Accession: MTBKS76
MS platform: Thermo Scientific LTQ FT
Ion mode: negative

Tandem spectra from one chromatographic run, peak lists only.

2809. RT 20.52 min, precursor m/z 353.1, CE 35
190.9 → 10000
191.9 → 723
179.0 → 442

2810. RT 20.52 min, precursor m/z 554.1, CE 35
433.0 → 10000
434.0 → 807
507.0 → 425

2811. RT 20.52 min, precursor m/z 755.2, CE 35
593.1 → 10000
594.1 → 2208

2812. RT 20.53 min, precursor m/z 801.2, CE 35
577.0 → 10000
576.0 → 7129
755.0 → 3110
637.1 → 3042
754.0 → 2162
578.1 → 1979
678.5 → 1948
739.1 → 1289
783.0 → 1279
753.2 → 1224
756.2 → 1163
639.6 → 1085
353.2 → 1044
446.9 → 1030
778.4 → 1015
757.1 → 1000
433.4 → 961
676.4 → 951
782.2 → 878
677.5 → 808
595.1 → 759
568.5 → 738

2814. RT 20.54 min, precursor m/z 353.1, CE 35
191.0 → 10000
191.9 → 681
179.0 → 440

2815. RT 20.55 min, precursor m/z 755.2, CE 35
593.0 → 10000
594.0 → 2474

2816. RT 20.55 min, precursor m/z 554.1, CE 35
433.1 → 10000
506.9 → 575
434.2 → 552

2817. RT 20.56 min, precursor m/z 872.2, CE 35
306.0 → 10000
565.0 → 1692
307.0 → 1040
824.0 → 876
566.1 → 586
824.9 → 496
272.2 → 452
288.0 → 296
825.9 → 224
854.1 → 207

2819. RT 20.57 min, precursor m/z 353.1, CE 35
191.0 → 10000
192.0 → 710
179.0 → 375

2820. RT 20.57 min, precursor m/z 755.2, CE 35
593.1 → 10000
594.0 → 1895

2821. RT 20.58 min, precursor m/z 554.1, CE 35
433.0 → 10000
434.0 → 724
506.9 → 692

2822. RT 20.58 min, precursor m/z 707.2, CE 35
353.0 → 10000
485.0 → 2107
486.1 → 421
659.8 → 358

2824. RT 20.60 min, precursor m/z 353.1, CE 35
191.0 → 10000
192.0 → 772
179.0 → 405

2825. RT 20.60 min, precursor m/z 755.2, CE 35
593.0 → 10000
594.1 → 1940

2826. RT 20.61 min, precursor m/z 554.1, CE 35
433.0 → 10000
507.0 → 872
434.1 → 614
508.0 → 265

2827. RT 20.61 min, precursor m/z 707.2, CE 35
352.9 → 10000
485.1 → 1699
486.1 → 327
659.9 → 300
660.9 → 287

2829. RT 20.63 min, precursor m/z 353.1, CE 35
190.9 → 10000
191.9 → 654
178.9 → 432

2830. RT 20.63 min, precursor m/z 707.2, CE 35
353.0 → 10000
485.1 → 1420
354.0 → 453
486.2 → 444
660.9 → 331
659.8 → 331

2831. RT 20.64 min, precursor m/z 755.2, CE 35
593.1 → 10000
594.2 → 1836

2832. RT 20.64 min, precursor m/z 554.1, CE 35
433.0 → 10000
507.0 → 1130
434.1 → 664
508.0 → 337
509.0 → 309

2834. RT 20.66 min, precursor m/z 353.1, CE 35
191.0 → 10000
191.9 → 650
179.0 → 441

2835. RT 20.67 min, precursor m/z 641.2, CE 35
594.9 → 10000
593.8 → 269

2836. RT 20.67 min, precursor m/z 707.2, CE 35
353.0 → 10000
485.0 → 2010
353.9 → 731
660.9 → 667
659.9 → 381
486.3 → 341
658.9 → 246

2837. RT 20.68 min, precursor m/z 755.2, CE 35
593.0 → 10000
594.1 → 2209
306.1 → 372

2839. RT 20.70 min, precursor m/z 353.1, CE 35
191.0 → 10000
192.1 → 688
179.0 → 409

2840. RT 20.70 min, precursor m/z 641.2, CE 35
594.9 → 10000
594.3 → 1105
477.1 → 250

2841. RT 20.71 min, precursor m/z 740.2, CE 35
306.0 → 10000
307.1 → 926
254.1 → 439
272.0 → 419
692.8 → 350
433.1 → 343
353.1 → 332
694.0 → 304
288.1 → 274

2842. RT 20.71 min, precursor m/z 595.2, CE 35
433.0 → 10000
375.0 → 2469
271.1 → 665
434.0 → 630
546.9 → 532
376.0 → 407
549.0 → 328
547.9 → 277
431.1 → 203
285.2 → 203

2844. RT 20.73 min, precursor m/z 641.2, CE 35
595.0 → 10000
594.3 → 1132

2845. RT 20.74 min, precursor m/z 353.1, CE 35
190.9 → 10000
192.0 → 776
179.0 → 442
